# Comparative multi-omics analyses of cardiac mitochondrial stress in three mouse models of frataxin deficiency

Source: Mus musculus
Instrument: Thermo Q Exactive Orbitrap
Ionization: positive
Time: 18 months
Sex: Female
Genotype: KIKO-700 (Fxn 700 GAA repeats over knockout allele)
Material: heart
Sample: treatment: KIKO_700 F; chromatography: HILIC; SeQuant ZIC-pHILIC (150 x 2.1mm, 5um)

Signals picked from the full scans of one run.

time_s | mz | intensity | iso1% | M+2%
322 | 609.125 | 2.4e5 | 26 | 39
322 | 167.048 | 1.4e5 | - | -
322 | 178.072 | 9.9e4 | - | -
322 | 149.071 | 6.7e4 | - | -
322 | 164.107 | 5.8e4 | - | -
322 | 163.050 | 5.0e4 | - | -
322 | 153.077 | 2.9e4 | - | -
323 | 177.088 | 3.7e5 | 6 | -
323 | 557.168 | 2.4e5 | 38 | -
323 | 410.073 | 2.2e5 | - | -
323 | 636.143 | 1.9e5 | - | -
323 | 279.155 | 1.8e5 | - | -
323 | 224.029 | 5.5e4 | - | -
323 | 203.223 | 5.4e4 | - | -
323 | 175.119 | 5.2e4 | - | -
323 | 112.087 | 3.0e4 | - | -
325 | 633.169 | 3.2e5 | 39 | -
325 | 119.035 | 2.1e5 | - | -
325 | 617.191 | 1.2e5 | 41 | -
325 | 331.112 | 9.6e4 | - | -
325 | 140.143 | 8.2e4 | - | -
325 | 206.102 | 8.2e4 | - | -
325 | 269.173 | 6.8e4 | - | -
325 | 323.121 | 6.8e4 | - | -
325 | 408.102 | 5.9e4 | - | -
325 | 170.970 | 5.8e4 | - | -
325 | 133.049 | 4.3e4 | - | -
326 | 372.076 | 2.0e5 | 22 | -
326 | 427.005 | 1.1e5 | - | -
326 | 352.091 | 9.9e4 | - | -
326 | 160.097 | 6.1e4 | - | -
326 | 196.993 | 4.9e4 | - | -
326 | 172.116 | 4.2e4 | - | -
327 | 136.067 | 1.4e5 | - | -
327 | 134.118 | 1.4e5 | - | -
327 | 128.046 | 5.1e4 | - | -
327 | 388.054 | 4.9e4 | - | -
327 | 145.134 | 4.5e4 | - | -
327 | 138.069 | 3.4e4 | - | -
327 | 270.148 | 3.1e4 | - | -
328 | 160.062 | 2.3e5 | - | -
328 | 424.031 | 8.4e4 | - | -
328 | 141.113 | 5.1e4 | - | -
328 | 330.066 | 3.9e4 | - | -
328 | 227.223 | 3.6e4 | - | -
328 | 408.053 | 3.6e4 | - | -
330 | 246.171 | 1.1e5 | - | -
330 | 158.165 | 8.3e4 | - | -
330 | 302.196 | 6.1e4 | - | -
330 | 391.121 | 5.9e4 | - | -
330 | 479.156 | 5.8e4 | - | -
330 | 178.107 | 5.5e4 | - | -
330 | 394.095 | 4.5e4 | - | -
330 | 111.092 | 3.4e4 | - | -
331 | 280.090 | 8.9e4 | - | -
331 | 194.085 | 6.5e4 | - | -
331 | 301.138 | 6.2e4 | - | -
331 | 399.986 | 4.2e4 | - | -
331 | 435.072 | 3.8e4 | - | -
331 | 353.069 | 3.7e4 | - | -
331 | 375.051 | 3.2e4 | - | -
331 | 106.046 | 3.1e4 | - | -
332 | 448.075 | 1.1e5 | - | -
332 | 112.087 | 4.4e4 | - | -
332 | 200.144 | 4.0e4 | - | -
332 | 426.028 | 3.4e4 | - | -
332 | 412.317 | 2.9e4 | - | -
333 | 172.112 | 7.0e4 | - | -
333 | 140.069 | 4.5e4 | - | -
333 | 234.041 | 4.1e4 | - | -
333 | 192.138 | 4.1e4 | - | -
333 | 256.119 | 3.9e4 | - | -
333 | 312.111 | 3.7e4 | - | -
333 | 405.036 | 3.5e4 | - | -
333 | 128.082 | 3.2e4 | - | -
333 | 165.926 | 3.1e4 | - | -
334 | 275.110 | 2.3e5 | 11 | -
334 | 212.059 | 2.0e5 | - | -
334 | 117.139 | 1.8e5 | - | -
334 | 270.155 | 1.6e5 | - | -
334 | 224.165 | 1.2e5 | - | -
334 | 290.196 | 1.0e5 | - | -
334 | 253.128 | 9.5e4 | - | -
334 | 317.131 | 7.7e4 | - | -
334 | 215.223 | 7.5e4 | - | -
334 | 162.076 | 6.5e4 | - | -
334 | 220.064 | 6.4e4 | - | -
334 | 200.165 | 5.1e4 | - | -
334 | 201.087 | 4.5e4 | - | -
334 | 192.944 | 3.9e4 | - | -
334 | 290.063 | 3.8e4 | - | -
334 | 214.144 | 3.6e4 | - | -
334 | 142.948 | 2.9e4 | - | -
334 | 178.086 | 2.8e4 | - | -
336 | 176.140 | 1.7e5 | - | -
336 | 196.097 | 1.1e5 | - | -
336 | 158.044 | 5.2e4 | - | -
336 | 195.088 | 3.5e4 | - | -
336 | 74.071 | 3.1e4 | - | -
337 | 166.086 | 1.5e5 | - | -
337 | 298.186 | 1.1e5 | - | -
337 | 113.071 | 1.1e5 | - | -
337 | 114.062 | 6.2e4 | - | -
337 | 249.121 | 3.7e4 | - | -
337 | 172.133 | 3.0e4 | - | -
338 | 204.123 | 2.4e5 | - | -
338 | 162.113 | 2.4e5 | - | -
338 | 348.070 | 1.6e5 | - | -
338 | 115.087 | 1.3e5 | - | -
338 | 252.108 | 1.1e5 | - | -
338 | 147.076 | 1.1e5 | - | -
338 | 370.052 | 4.1e4 | - | -
338 | 157.058 | 3.7e4 | - | -
338 | 311.181 | 3.1e4 | - | -
338 | 169.986 | 3.1e4 | - | -
338 | 123.092 | 3.0e4 | - | -
341 | 173.092 | 3.5e4 | - | -
341 | 142.061 | 2.6e4 | - | -
342 | 136.112 | 9.3e4 | - | -
342 | 123.079 | 5.5e4 | - | -
343 | 196.064 | 1.5e5 | - | -
343 | 186.995 | 6.4e4 | - | -
343 | 170.118 | 5.9e4 | - | -
343 | 114.061 | 4.9e4 | - | -
343 | 139.087 | 4.1e4 | - | -
343 | 207.124 | 3.8e4 | - | -
346 | 180.102 | 2.7e5 | 12 | -
346 | 115.063 | 2.5e5 | - | -
346 | 177.075 | 1.5e5 | - | -
346 | 249.107 | 1.2e5 | - | -
346 | 188.128 | 6.7e4 | - | -
346 | 274.165 | 6.0e4 | - | -
346 | 232.115 | 5.0e4 | - | -
346 | 207.081 | 4.6e4 | - | -
346 | 293.074 | 4.0e4 | - | -
346 | 86.071 | 3.6e4 | - | -
346 | 140.070 | 3.1e4 | - | -
347 | 152.022 | 1.4e5 | - | -
347 | 228.122 | 5.0e4 | - | -
347 | 100.039 | 4.8e4 | - | -
347 | 148.043 | 3.9e4 | - | -
347 | 134.096 | 3.3e4 | - | -
347 | 220.971 | 3.0e4 | - | -
347 | 134.071 | 3.0e4 | - | -
347 | 195.113 | 2.9e4 | - | -
349 | 348.070 | 3.2e5 | - | -
349 | 104.107 | 3.0e5 | 7 | -
349 | 126.022 | 2.8e5 | - | -
349 | 229.155 | 2.8e5 | - | -
349 | 160.133 | 2.4e5 | - | -
349 | 147.076 | 1.9e5 | - | -
349 | 148.060 | 1.0e5 | - | -
349 | 184.073 | 7.0e4 | - | -
349 | 101.107 | 5.9e4 | - | -
349 | 271.092 | 5.8e4 | - | -
349 | 130.123 | 4.9e4 | - | -
349 | 200.997 | 4.1e4 | - | -
349 | 122.072 | 3.6e4 | - | -
349 | 196.004 | 3.2e4 | - | -
350 | 114.062 | 1.5e5 | - | -
350 | 192.102 | 1.2e5 | 15 | -
350 | 253.061 | 4.9e4 | - | -
350 | 252.159 | 3.2e4 | - | -
351 | 262.982 | 9.2e4 | - | -
351 | 166.072 | 5.5e4 | - | -
351 | 198.011 | 4.3e4 | - | -
351 | 365.120 | 3.6e4 | - | -
351 | 146.154 | 3.4e4 | - | -
351 | 208.133 | 2.9e4 | - | -
351 | 297.007 | 2.8e4 | - | -
351 | 154.086 | 2.7e4 | - | -
353 | 206.028 | 1.1e5 | - | -
353 | 204.995 | 3.7e4 | - | -
353 | 156.102 | 3.5e4 | - | -
354 | 128.953 | 1.6e5 | - | -
354 | 209.052 | 6.1e4 | - | -
354 | 224.979 | 2.8e4 | - | -
355 | 179.994 | 4.0e4 | - | -
355 | 254.175 | 3.8e4 | - | -
355 | 179.054 | 3.6e4 | - | -
355 | 329.006 | 3.5e4 | - | -
355 | 304.008 | 3.3e4 | - | -
355 | 238.987 | 3.2e4 | - | -
355 | 223.009 | 2.9e4 | - | -
356 | 247.004 | 8.1e4 | - | -
356 | 235.129 | 8.0e4 | - | -
356 | 102.034 | 6.5e4 | - | -
356 | 248.164 | 5.3e4 | - | -
356 | 420.332 | 3.3e4 | - | -
356 | 194.997 | 3.2e4 | - | -
356 | 197.009 | 3.1e4 | - | -
358 | 233.197 | 6.3e4 | - | -
358 | 193.002 | 6.2e4 | - | -
358 | 174.076 | 6.1e4 | - | -
358 | 207.018 | 4.2e4 | - | -
358 | 135.055 | 3.9e4 | - | -
359 | 208.097 | 1.1e5 | - | -
359 | 85.028 | 9.5e4 | - | -
359 | 218.103 | 7.3e4 | - | -
359 | 146.111 | 6.6e4 | - | -
